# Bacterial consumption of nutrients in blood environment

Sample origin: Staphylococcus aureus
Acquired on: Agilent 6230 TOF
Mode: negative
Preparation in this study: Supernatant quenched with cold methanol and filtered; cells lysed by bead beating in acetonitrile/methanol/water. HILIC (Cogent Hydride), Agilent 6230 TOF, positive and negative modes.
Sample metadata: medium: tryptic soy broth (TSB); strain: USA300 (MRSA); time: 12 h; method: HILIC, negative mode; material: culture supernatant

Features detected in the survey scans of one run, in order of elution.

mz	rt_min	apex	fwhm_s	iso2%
1037.987	0.16	5.8e3	12	-
194.909	0.26	5.8e3	11	-
1021.608	0.32	7.7e3	9	-
111.877	0.32	5.3e3	10	-
1037.985	0.57	7.4e3	44	-
130.928	0.57	7.2e3	8	-
212.925	0.61	6.1e3	37	-
142.976	0.62	5.3e3	38	-
215.033	0.64	6.9e3	23	-
194.910	0.66	5.9e3	21	-
377.070	0.74	3.9e4	4	-
253.016	0.74	3.5e4	4	-
277.019	0.74	1.7e4	4	-
293.048	0.76	4.6e4	4	-
231.030	0.76	4.5e4	6	-
201.021	0.76	4.4e4	6	-
309.043	0.76	3.4e4	5	-
331.103	0.76	3.3e4	5	-
363.037	0.76	2.3e4	6	-
291.067	0.76	1.9e4	8	-
190.985	0.76	1.7e4	4	-
215.036	0.76	1.7e4	7	-
114.932	0.76	1.6e4	6	-
349.024	0.76	1.5e4	6	-
1124.005	0.76	7.3e3	6	-
198.988	0.76	6.2e3	4	-
431.058	0.76	5.9e3	11	-
1108.009	0.77	3.3e4	7	38
172.991	0.77	2.7e4	6	-
226.803	0.77	2.5e4	4	-
1158.986	0.77	2.5e4	9	18
265.146	0.77	1.6e4	7	-
383.057	0.77	1.5e4	5	-
158.924	0.77	1.4e4	6	-
252.947	0.77	1.4e4	5	-
212.001	0.77	1.4e4	6	-
261.010	0.77	1.3e4	5	-
298.041	0.77	1.3e4	6	-
192.962	0.77	1.3e4	6	-
503.038	0.77	1.2e4	5	-
